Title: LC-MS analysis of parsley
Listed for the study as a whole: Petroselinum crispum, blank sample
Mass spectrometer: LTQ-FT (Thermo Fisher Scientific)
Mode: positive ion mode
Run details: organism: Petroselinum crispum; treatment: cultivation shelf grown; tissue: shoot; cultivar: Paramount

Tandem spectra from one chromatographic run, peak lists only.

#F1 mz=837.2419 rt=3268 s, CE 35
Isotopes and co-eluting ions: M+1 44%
(258.080 4)
(286.085 11)
(301.102 95)
(302.116 6)
(463.217 10)
(505.130 5)
(549.185 100)
(550.139 10)
(589.226 9)
(751.227 3)
(819.239 3)

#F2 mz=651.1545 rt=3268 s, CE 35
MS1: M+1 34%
(271.077 100)
(272.171 14)
(433.053 4)
(519.168 63)
(520.218 15)
(565.086 6)

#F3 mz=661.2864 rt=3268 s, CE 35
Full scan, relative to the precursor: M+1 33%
(454.484 10)
(517.153 14)
(530.299 15)
(538.181 100)
(572.497 10)
(601.475 9)
(611.122 22)
(617.586 22)
(628.422 11)
(629.349 34)
(633.553 14)
(634.310 19)
(642.389 35)
(643.404 94)

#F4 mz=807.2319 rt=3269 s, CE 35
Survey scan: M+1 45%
(271.062 100)
(313.164 3)
(433.206 5)
(519.110 97)
(559.329 16)
(789.453 3)

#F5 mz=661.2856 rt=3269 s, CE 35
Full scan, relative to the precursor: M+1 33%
(315.170 11)
(387.418 12)
(538.220 100)
(571.364 10)
(575.276 15)
(607.171 12)
(611.339 38)
(616.492 14)
(617.477 60)
(625.450 31)
(629.605 61)
(642.541 79)
(643.534 77)
(644.464 25)

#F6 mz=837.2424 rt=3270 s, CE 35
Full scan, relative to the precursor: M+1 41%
(258.122 5)
(286.086 11)
(301.148 95)
(302.218 9)
(463.139 10)
(505.084 5)
(549.185 100)
(550.155 11)
(589.292 8)
(751.224 4)
(819.256 3)

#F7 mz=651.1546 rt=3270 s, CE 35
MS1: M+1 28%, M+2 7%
(271.049 100)
(272.142 15)
(433.193 4)
(475.169 3)
(519.133 59)
(520.229 12)
(565.102 5)

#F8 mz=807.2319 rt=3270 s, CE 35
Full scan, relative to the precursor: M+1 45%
(271.083 100)
(272.143 29)
(433.128 5)
(519.166 91)
(520.149 58)
(541.341 4)
(559.278 16)
(560.323 8)
(789.427 5)
(790.280 5)

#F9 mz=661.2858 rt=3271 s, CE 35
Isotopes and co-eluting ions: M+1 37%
(366.453 6)
(485.113 6)
(490.306 8)
(506.305 8)
(507.839 6)
(523.296 10)
(538.302 100)
(585.418 7)
(588.048 6)
(611.350 44)
(617.380 16)
(629.206 50)
(642.366 20)
(643.462 100)

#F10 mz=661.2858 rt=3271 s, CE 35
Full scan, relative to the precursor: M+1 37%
(303.326 13)
(506.331 12)
(511.147 10)
(516.441 11)
(538.251 54)
(539.259 85)
(584.751 15)
(617.189 13)
(629.253 34)
(630.328 48)
(643.350 62)
(644.364 100)
(645.093 10)
(645.808 12)

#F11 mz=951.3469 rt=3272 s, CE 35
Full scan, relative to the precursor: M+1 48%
(271.091 24)
(379.293 4)
(414.997 4)
(519.173 88)
(520.194 7)
(643.470 3)
(645.138 8)
(667.464 3)
(685.407 5)
(703.365 4)
(892.044 7)
(898.482 3)
(933.281 100)
(934.484 14)

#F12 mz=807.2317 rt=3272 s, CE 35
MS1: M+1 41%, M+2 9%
(271.095 90)
(272.102 66)
(273.164 28)
(433.190 7)
(519.186 59)
(520.104 100)
(521.254 75)
(560.480 11)
(561.400 12)
(661.328 8)
(675.364 14)
(777.312 13)
(790.665 14)
(791.506 16)

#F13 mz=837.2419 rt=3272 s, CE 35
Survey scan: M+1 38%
(258.040 5)
(286.053 9)
(287.150 7)
(301.165 86)
(302.105 51)
(303.142 9)
(463.263 7)
(464.170 8)
(549.159 49)
(550.173 100)
(551.238 21)
(590.225 8)
(752.220 6)
(820.274 6)

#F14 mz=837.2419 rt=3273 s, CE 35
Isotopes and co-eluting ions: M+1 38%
(258.050 4)
(286.150 10)
(301.106 100)
(463.082 10)
(505.208 3)
(549.173 90)
(589.348 7)
(819.239 4)

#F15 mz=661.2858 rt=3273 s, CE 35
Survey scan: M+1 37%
(413.305 9)
(506.045 10)
(507.209 11)
(538.229 100)
(539.108 50)
(606.355 10)
(611.725 11)
(617.475 11)
(626.374 24)
(629.174 20)
(630.341 34)
(640.133 12)
(643.452 43)
(644.429 75)

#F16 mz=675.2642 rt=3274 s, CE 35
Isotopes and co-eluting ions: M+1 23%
(643.386 100)
(657.390 13)

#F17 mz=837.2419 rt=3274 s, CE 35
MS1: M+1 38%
(257.956 6)
(286.075 10)
(287.120 9)
(301.140 86)
(302.127 61)
(303.120 8)
(463.213 8)
(464.192 8)
(549.182 56)
(550.151 100)
(551.288 13)
(590.326 10)
(752.333 4)
(820.232 6)

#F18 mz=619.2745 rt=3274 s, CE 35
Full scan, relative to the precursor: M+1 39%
(228.162 18)
(242.075 18)
(255.143 9)
(256.203 8)
(258.181 17)
(273.203 62)
(299.230 24)
(303.224 10)
(308.092 22)
(315.298 33)
(317.155 40)
(583.377 29)
(600.585 14)
(601.405 100)

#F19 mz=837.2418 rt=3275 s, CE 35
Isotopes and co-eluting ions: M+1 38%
(258.215 6)
(286.088 12)
(301.090 100)
(463.168 10)
(505.157 5)
(549.135 96)
(589.333 7)
(751.130 3)

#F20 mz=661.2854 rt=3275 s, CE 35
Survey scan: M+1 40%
(199.098 10)
(326.175 16)
(345.021 12)
(507.124 11)
(538.202 50)
(539.157 76)
(594.519 17)
(611.394 17)
(612.334 20)
(618.504 20)
(629.261 21)
(630.375 43)
(643.646 100)
(644.455 70)

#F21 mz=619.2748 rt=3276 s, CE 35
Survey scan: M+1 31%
(211.136 8)
(228.127 16)
(242.132 13)
(255.073 14)
(258.173 16)
(273.202 68)
(299.162 22)
(303.192 10)
(308.048 23)
(315.156 29)
(317.095 47)
(583.340 30)
(600.317 9)
(601.293 100)

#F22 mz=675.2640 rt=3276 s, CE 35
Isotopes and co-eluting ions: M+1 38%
(643.373 100)
(656.680 5)
(657.464 12)

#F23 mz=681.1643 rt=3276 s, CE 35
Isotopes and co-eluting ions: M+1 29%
(286.129 7)
(301.116 100)
(463.126 4)
(505.160 4)
(549.137 49)
(595.080 5)
(662.450 4)
(663.394 4)

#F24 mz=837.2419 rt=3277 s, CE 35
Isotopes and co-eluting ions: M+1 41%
(258.071 5)
(286.055 11)
(301.088 98)
(463.115 12)
(505.186 4)
(531.160 3)
(549.144 100)
(589.215 7)

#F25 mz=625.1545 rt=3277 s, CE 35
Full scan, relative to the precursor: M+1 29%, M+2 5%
(177.068 45)
(287.198 100)
(321.044 13)
(329.105 36)
(339.066 92)
(359.152 5)
(395.193 5)
(491.054 5)
(580.447 5)
(581.431 13)
(589.194 6)
(600.896 4)
(606.370 18)
(607.298 26)

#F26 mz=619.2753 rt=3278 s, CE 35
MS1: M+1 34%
(228.113 24)
(242.132 15)
(255.100 11)
(256.224 10)
(258.106 19)
(273.216 76)
(299.261 26)
(303.142 12)
(308.162 17)
(315.157 45)
(317.138 38)
(583.416 35)
(600.580 17)
(601.307 100)

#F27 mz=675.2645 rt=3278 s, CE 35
(643.304 100)
(657.412 8)

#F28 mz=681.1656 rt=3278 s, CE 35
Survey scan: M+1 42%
(286.107 9)
(301.095 100)
(463.110 4)
(505.035 3)
(549.201 54)
(595.018 6)
(662.616 3)

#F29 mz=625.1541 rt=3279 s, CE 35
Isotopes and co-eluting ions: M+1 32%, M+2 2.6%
(177.079 39)
(270.981 5)
(287.107 100)
(321.174 20)
(329.223 20)
(339.051 82)
(359.212 6)
(395.207 7)
(413.187 6)
(431.209 8)
(581.272 17)
(593.467 6)
(606.385 20)
(607.377 44)

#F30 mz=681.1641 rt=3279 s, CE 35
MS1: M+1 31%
(286.132 11)
(301.185 100)
(463.195 5)
(505.071 4)
(549.192 54)
(595.171 7)

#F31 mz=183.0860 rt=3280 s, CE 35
(69.007 4)
(98.996 3)
(111.001 4)
(129.013 11)
(141.881 19)
(146.988 56)
(164.961 100)

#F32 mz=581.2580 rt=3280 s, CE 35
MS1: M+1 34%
(333.328 38)
(405.118 55)
(434.314 52)
(435.281 19)
(437.273 30)
(491.241 15)
(509.431 16)
(536.298 23)
(537.323 59)
(553.149 16)
(554.451 14)
(562.474 62)
(563.458 100)
(565.988 20)

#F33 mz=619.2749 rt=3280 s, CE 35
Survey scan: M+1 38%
(228.171 24)
(242.150 16)
(255.141 12)
(256.231 15)
(258.257 18)
(273.156 94)
(274.161 13)
(299.194 26)
(315.188 39)
(317.146 52)
(583.356 32)
(584.343 12)
(601.326 100)
(602.310 35)

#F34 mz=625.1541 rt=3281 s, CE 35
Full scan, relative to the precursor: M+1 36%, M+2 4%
(177.067 46)
(195.059 7)
(287.091 93)
(317.273 7)
(321.104 11)
(329.135 27)
(339.141 100)
(395.137 8)
(399.375 6)
(581.351 22)
(589.322 9)
(592.095 8)
(606.301 32)
(607.367 37)

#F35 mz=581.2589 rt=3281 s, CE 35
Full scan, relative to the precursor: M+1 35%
(243.175 14)
(401.044 15)
(404.914 52)
(417.096 13)
(432.703 15)
(434.278 37)
(435.317 15)
(509.413 11)
(523.410 11)
(537.340 37)
(553.423 12)
(562.446 31)
(563.370 100)
(572.043 19)

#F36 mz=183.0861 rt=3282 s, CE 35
(68.943 4)
(111.008 4)
(128.984 11)
(141.866 19)
(146.955 65)
(164.963 100)

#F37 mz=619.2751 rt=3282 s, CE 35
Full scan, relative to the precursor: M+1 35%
(211.103 11)
(228.112 22)
(242.136 16)
(255.141 11)
(258.176 19)
(273.183 84)
(274.223 10)
(299.170 28)
(315.182 38)
(317.021 59)
(583.412 29)
(584.397 11)
(601.320 100)
(602.344 29)

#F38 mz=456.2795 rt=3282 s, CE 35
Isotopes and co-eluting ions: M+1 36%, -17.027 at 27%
(240.810 7)
(259.057 20)
(276.045 5)
(276.951 23)
(294.947 89)
(306.329 6)
(307.000 49)
(390.246 5)
(411.417 7)
(412.320 7)
(414.223 7)
(438.446 100)
(439.383 42)
(447.010 5)

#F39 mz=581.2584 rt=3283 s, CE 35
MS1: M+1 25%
(243.180 24)
(373.062 19)
(405.075 98)
(434.324 51)
(435.335 20)
(519.245 21)
(534.616 21)
(535.558 35)
(536.334 39)
(537.352 92)
(562.568 100)
(563.362 92)
(566.372 21)
(571.525 24)

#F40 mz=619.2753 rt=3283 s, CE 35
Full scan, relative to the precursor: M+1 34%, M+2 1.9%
(211.136 12)
(228.169 23)
(242.161 13)
(243.197 11)
(255.095 13)
(256.157 15)
(258.151 22)
(273.132 76)
(299.197 25)
(315.260 37)
(317.073 59)
(583.313 30)
(601.346 100)
(602.357 36)

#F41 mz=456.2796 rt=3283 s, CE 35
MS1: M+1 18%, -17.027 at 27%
(163.023 12)
(240.993 10)
(258.310 21)
(259.092 31)
(276.340 12)
(276.990 30)
(295.132 100)
(306.904 60)
(411.318 7)
(413.236 8)
(438.320 99)
(439.100 47)
(440.031 9)
(447.071 11)

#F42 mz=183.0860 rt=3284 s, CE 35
(68.939 4)
(110.947 4)
(129.008 11)
(142.001 17)
(147.006 60)
(164.970 100)

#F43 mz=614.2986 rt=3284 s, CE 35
(367.984 16)
(385.328 20)
(460.144 13)
(480.249 15)
(483.490 15)
(527.521 12)
(554.511 13)
(569.375 38)
(570.450 20)
(571.549 19)
(578.484 33)
(595.369 100)
(596.394 59)
(597.605 14)

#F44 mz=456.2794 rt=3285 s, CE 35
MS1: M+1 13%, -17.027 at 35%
(133.042 4)
(144.997 5)
(149.872 5)
(162.913 5)
(241.025 9)
(277.034 21)
(294.287 9)
(295.037 80)
(306.222 9)
(307.008 56)
(437.446 25)
(438.404 100)
(439.257 20)
(440.384 4)

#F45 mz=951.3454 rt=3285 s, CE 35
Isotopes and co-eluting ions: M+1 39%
(519.163 41)
(520.338 32)
(641.488 47)
(703.321 19)
(769.352 32)
(770.603 63)
(788.453 22)
(789.948 24)
(803.382 26)
(835.413 15)
(915.511 14)
(917.288 18)
(932.479 100)
(933.444 64)

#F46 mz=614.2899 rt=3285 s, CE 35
(311.256 14)
(432.047 16)
(441.159 35)
(467.211 27)
(476.975 18)
(547.769 16)
(569.442 34)
(570.399 16)
(573.075 17)
(582.683 16)
(595.302 80)
(596.369 100)
(597.493 17)
(598.534 18)

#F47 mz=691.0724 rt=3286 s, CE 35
(270.163 32)
(271.277 14)
(288.193 18)
(313.084 33)
(331.219 33)
(373.305 15)
(420.328 20)
(559.054 25)
(646.257 16)
(655.455 15)
(658.219 14)
(659.393 89)
(672.514 87)
(673.374 100)

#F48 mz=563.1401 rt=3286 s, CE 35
(271.067 100)
(315.130 15)
(316.153 20)
(317.190 4)
(403.125 3)
(433.054 41)
(478.150 8)
(479.163 4)
(520.267 4)
(547.284 4)

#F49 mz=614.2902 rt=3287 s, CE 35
(385.232 27)
(395.135 18)
(435.105 30)
(441.182 15)
(467.294 15)
(482.277 15)
(527.575 23)
(544.416 17)
(569.208 27)
(570.349 17)
(581.244 22)
(585.431 25)
(595.566 100)
(596.363 89)

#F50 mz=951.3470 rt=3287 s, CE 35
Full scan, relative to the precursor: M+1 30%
(519.412 70)
(520.289 27)
(641.419 21)
(642.356 35)
(643.219 14)
(703.473 14)
(731.820 13)
(769.467 16)
(770.558 52)
(771.527 21)
(788.491 27)
(803.473 15)
(932.434 100)
(933.331 99)

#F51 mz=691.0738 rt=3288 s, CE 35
(269.289 13)
(271.180 30)
(313.247 21)
(331.164 35)
(373.274 27)
(420.309 20)
(514.364 14)
(641.351 36)
(646.306 24)
(647.261 11)
(658.442 13)
(659.347 94)
(672.391 56)
(673.430 100)

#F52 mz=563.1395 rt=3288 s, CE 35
(315.150 100)
(477.208 27)
(519.206 10)
(545.290 5)

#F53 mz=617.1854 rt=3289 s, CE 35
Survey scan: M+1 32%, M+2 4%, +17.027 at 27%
(308.269 5)
(315.338 4)
(366.268 6)
(448.363 4)
(451.369 9)
(452.372 4)
(469.324 100)
(470.376 25)
(487.358 7)
(555.286 6)
(571.360 3)
(581.313 3)
(598.352 19)
(599.362 59)

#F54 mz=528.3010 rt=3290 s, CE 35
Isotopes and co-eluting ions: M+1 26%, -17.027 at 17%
(217.106 100)
(347.348 43)
(379.317 14)
(477.966 19)
(482.241 18)
(484.478 18)
(487.014 14)
(492.223 35)
(493.465 13)
(496.379 16)
(509.579 24)
(510.304 65)
(511.010 17)
(520.802 14)

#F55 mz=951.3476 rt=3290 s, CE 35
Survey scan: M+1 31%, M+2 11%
(271.130 28)
(439.515 16)
(519.018 100)
(520.344 11)
(550.337 12)
(641.534 54)
(685.702 12)
(701.238 15)
(702.931 14)
(770.400 64)
(788.592 28)
(932.477 68)
(933.433 49)
(937.135 16)

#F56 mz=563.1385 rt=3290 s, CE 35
(315.141 100)
(477.180 27)
(519.154 6)
(545.242 4)

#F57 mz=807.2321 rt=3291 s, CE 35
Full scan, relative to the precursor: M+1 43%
(253.111 9)
(271.071 100)
(289.205 24)
(433.097 5)
(519.267 86)
(559.218 14)
(789.360 4)

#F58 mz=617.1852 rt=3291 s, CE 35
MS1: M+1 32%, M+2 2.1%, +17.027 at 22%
(315.176 5)
(366.313 4)
(451.281 8)
(469.307 100)
(470.428 21)
(487.251 5)
(555.335 4)
(573.501 5)
(581.250 8)
(598.235 21)
(599.294 54)

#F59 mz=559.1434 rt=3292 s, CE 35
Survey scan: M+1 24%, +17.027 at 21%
(228.007 17)
(311.259 31)
(315.204 17)
(434.481 23)
(487.212 36)
(488.592 12)
(504.481 15)
(512.286 13)
(515.514 74)
(522.410 21)
(523.276 17)
(527.477 19)
(540.284 82)
(541.310 100)

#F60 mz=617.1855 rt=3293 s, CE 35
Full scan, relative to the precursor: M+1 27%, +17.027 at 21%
(315.313 4)
(366.404 5)
(451.352 9)
(452.320 3)
(469.365 100)
(470.386 27)
(487.193 3)
(555.469 4)
(571.646 4)
(573.031 8)
(581.424 5)
(598.315 18)
(599.431 50)

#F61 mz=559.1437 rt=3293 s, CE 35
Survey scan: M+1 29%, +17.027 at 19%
(265.228 15)
(271.120 14)
(299.201 11)
(311.175 69)
(329.368 11)
(434.297 21)
(459.209 13)
(473.327 19)
(486.389 13)
(487.278 14)
(515.117 28)
(523.253 57)
(540.217 81)
(541.308 100)

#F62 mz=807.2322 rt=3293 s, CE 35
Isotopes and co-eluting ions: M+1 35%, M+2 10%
(253.055 9)
(271.082 100)
(289.156 24)
(433.126 6)
(519.127 92)
(559.333 17)

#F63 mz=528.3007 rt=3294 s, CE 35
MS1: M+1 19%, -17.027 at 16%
(199.025 13)
(216.995 100)
(327.142 7)
(347.345 32)
(364.215 9)
(377.118 7)
(378.139 40)
(378.834 55)
(421.034 8)
(484.155 9)
(509.369 19)
(510.382 65)
(511.506 8)
(518.739 8)

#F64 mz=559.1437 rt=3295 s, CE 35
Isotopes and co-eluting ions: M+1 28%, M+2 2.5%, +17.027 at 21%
(271.230 13)
(311.171 45)
(339.403 13)
(434.196 35)
(477.309 34)
(485.845 21)
(504.120 14)
(505.148 20)
(512.522 24)
(515.418 38)
(523.206 32)
(530.563 18)
(540.238 88)
(541.123 100)

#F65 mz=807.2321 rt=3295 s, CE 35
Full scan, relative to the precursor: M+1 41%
(253.173 9)
(271.083 100)
(289.207 23)
(433.079 7)
(519.172 87)
(559.289 16)

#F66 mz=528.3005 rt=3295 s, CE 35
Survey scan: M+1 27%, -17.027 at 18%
(216.803 100)
(252.281 9)
(273.181 7)
(347.299 38)
(348.329 19)
(356.920 6)
(364.224 7)
(365.379 12)
(396.202 9)
(472.188 11)
(496.251 18)
(497.232 8)
(510.210 64)
(511.109 6)

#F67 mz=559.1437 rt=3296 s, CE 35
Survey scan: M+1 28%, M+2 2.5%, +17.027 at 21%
(311.366 28)
(434.209 70)
(439.147 23)
(445.805 43)
(499.381 36)
(505.693 33)
(515.420 76)
(524.229 27)
(529.439 28)
(532.323 46)
(541.270 100)
(542.023 51)
(542.653 38)
(548.626 27)

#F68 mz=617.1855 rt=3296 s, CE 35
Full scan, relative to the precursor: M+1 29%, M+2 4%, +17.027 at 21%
(303.192 12)
(308.155 7)
(315.152 18)
(452.468 12)
(454.321 13)
(469.267 17)
(470.312 67)
(471.420 25)
(573.461 13)
(574.560 8)
(581.330 6)
(582.394 7)
(599.362 100)
(600.318 35)

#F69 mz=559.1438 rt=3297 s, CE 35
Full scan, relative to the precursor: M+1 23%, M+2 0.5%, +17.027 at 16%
(311.156 23)
(394.152 31)
(397.686 23)
(434.323 31)
(500.304 46)
(512.331 31)
(514.492 29)
(515.256 73)
(530.404 36)
(532.347 28)
(541.287 99)
(542.340 100)
(543.573 49)
(545.490 42)

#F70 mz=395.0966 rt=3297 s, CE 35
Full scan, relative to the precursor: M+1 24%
(118.957 4)
(126.988 3)
(146.945 100)
(165.054 5)
(291.183 12)
(377.139 13)

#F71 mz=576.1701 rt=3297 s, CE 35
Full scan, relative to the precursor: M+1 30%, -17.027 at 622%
(271.116 3)
(313.323 3)
(395.123 100)
(503.236 4)
(504.757 4)
(514.912 4)
(519.920 3)
(531.595 8)
(539.467 7)
(548.526 4)
(557.406 25)
(558.532 49)
(559.241 11)
(566.447 4)

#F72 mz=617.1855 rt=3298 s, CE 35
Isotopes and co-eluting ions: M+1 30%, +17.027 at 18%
(303.152 13)
(308.045 7)
(315.271 27)
(316.286 8)
(452.478 10)
(454.283 8)
(469.312 20)
(470.356 90)
(471.432 28)
(573.236 23)
(581.398 10)
(589.308 7)
(599.293 100)
(600.274 42)

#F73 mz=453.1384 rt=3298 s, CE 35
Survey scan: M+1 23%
(146.947 100)
(165.076 6)
(187.028 4)
(255.051 3)
(271.048 9)
(288.994 5)
(291.137 82)
(309.088 21)
(351.146 8)
(417.101 4)
(435.275 14)

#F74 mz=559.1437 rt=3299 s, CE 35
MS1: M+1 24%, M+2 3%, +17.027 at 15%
(271.208 34)
(311.143 24)
(434.352 51)
(451.900 23)
(471.890 23)
(475.291 35)
(496.991 24)
(515.375 53)
(523.473 24)
(532.432 29)
(541.231 75)
(542.250 100)
(543.780 27)
(551.046 31)

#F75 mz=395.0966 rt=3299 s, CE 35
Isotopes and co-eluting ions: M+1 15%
(118.992 5)
(146.983 100)
(165.032 4)
(291.163 12)
(377.184 12)

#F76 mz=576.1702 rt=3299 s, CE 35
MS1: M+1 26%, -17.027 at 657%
(335.993 4)
(347.251 4)
(395.048 100)
(439.422 6)
(450.330 3)
(513.354 3)
(516.680 3)
(525.350 5)
(531.236 4)
(539.298 4)
(544.397 4)
(557.479 19)
(558.400 56)
(566.246 4)

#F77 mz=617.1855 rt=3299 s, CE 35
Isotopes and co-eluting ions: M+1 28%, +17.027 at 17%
(297.069 9)
(303.138 16)
(315.145 34)
(452.383 7)
(454.328 17)
(455.193 8)
(469.318 15)
(470.325 51)
(471.407 16)
(545.215 7)
(573.531 17)
(589.203 11)
(599.311 100)
(600.285 34)

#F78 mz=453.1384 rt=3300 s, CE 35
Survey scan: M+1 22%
(146.943 100)
(165.049 7)
(231.144 3)
(255.080 3)
(271.110 8)
(289.099 5)
(291.089 81)
(309.100 16)
(351.070 6)
(417.236 5)
(435.064 17)

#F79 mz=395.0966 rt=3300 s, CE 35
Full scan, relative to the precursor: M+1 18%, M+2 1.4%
(118.930 4)
(146.956 100)
(165.112 5)
(291.048 12)
(377.139 12)

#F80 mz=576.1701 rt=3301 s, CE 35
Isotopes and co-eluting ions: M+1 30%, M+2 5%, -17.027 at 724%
(245.231 4)
(255.215 8)
(395.041 100)
(460.442 4)
(532.027 5)
(539.450 7)
(540.436 5)
(553.416 4)
(557.209 15)
(558.309 25)
(558.947 17)
(566.228 5)

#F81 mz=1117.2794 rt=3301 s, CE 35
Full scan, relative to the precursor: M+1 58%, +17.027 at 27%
(449.286 67)
(557.203 30)
(594.432 64)
(597.977 32)
(617.397 55)
(639.298 52)
(730.536 63)
(776.637 69)
(952.631 35)
(1055.914 100)
(1057.067 26)
(1062.901 41)
(1080.922 47)
(1098.490 36)

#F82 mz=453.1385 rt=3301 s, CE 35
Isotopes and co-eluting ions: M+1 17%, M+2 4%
(146.961 100)
(165.109 5)
(230.994 4)
(255.076 4)
(271.175 6)
(289.014 6)
(291.103 76)
(309.081 18)
(351.176 8)
(417.142 5)
(434.421 6)
(435.128 15)

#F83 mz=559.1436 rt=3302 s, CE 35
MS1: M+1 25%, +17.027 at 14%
(241.278 38)
(251.246 11)
(270.932 11)
(311.126 14)
(313.291 37)
(350.142 14)
(395.130 20)
(455.770 23)
(514.431 16)
(517.329 74)
(543.179 100)
(543.955 12)
(550.848 27)
(551.734 31)

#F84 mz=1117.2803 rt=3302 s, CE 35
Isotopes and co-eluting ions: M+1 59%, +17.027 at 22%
(491.176 24)
(599.453 16)
(617.374 100)
(736.575 68)
(756.167 16)
(790.382 31)
(793.719 14)
(796.599 22)
(834.321 42)
(851.278 21)
(864.052 18)
(997.183 36)
(1074.498 25)
(1098.829 52)

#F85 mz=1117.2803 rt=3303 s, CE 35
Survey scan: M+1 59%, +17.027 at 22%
(389.057 50)
(428.797 33)
(517.261 43)
(599.450 34)
(743.317 73)
(777.585 43)
(861.487 31)
(896.547 84)
(941.760 45)
(1012.019 40)
(1073.427 44)
(1098.388 32)
(1099.434 32)
(1100.941 100)

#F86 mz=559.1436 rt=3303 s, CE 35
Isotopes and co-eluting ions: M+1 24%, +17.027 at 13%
(251.079 40)
(313.237 34)
(395.149 50)
(396.935 28)
(413.229 28)
(429.010 23)
(479.516 38)
(480.166 15)
(488.289 26)
(517.281 92)
(537.093 17)
(542.467 29)
(543.319 100)
(551.874 19)

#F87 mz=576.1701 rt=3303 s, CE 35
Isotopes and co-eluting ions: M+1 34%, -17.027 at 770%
(395.149 100)
(396.117 33)
(412.320 11)
(513.488 8)
(532.607 13)
(533.432 18)
(537.819 8)
(540.557 7)
(541.399 7)
(546.571 14)
(547.426 11)
(558.440 64)
(559.382 61)
(564.297 7)

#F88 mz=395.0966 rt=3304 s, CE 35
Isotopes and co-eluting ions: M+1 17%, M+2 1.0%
(118.966 5)
(126.981 3)
(146.986 100)
(147.988 13)
(165.075 4)
(291.114 11)
(377.140 11)
(378.170 4)

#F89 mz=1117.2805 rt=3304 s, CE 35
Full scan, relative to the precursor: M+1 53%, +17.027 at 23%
(572.384 18)
(587.477 31)
(599.580 76)
(615.382 25)
(617.517 100)
(705.705 33)
(1079.868 37)

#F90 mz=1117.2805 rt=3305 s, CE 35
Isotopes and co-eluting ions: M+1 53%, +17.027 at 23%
(326.859 44)
(588.366 26)
(596.301 40)
(599.674 16)
(617.397 100)
(679.222 18)
(682.317 18)
(755.409 16)
(765.562 33)
(794.234 23)
(820.345 32)
(1039.537 37)
(1042.561 40)
(1100.496 49)

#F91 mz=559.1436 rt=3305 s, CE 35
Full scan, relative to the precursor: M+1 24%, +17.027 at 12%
(270.969 56)
(313.309 21)
(336.323 21)
(381.118 68)
(390.407 28)
(395.279 43)
(397.208 27)
(404.286 23)
(448.190 39)
(517.022 92)
(524.899 54)
(543.256 100)
(544.505 49)
(549.036 20)
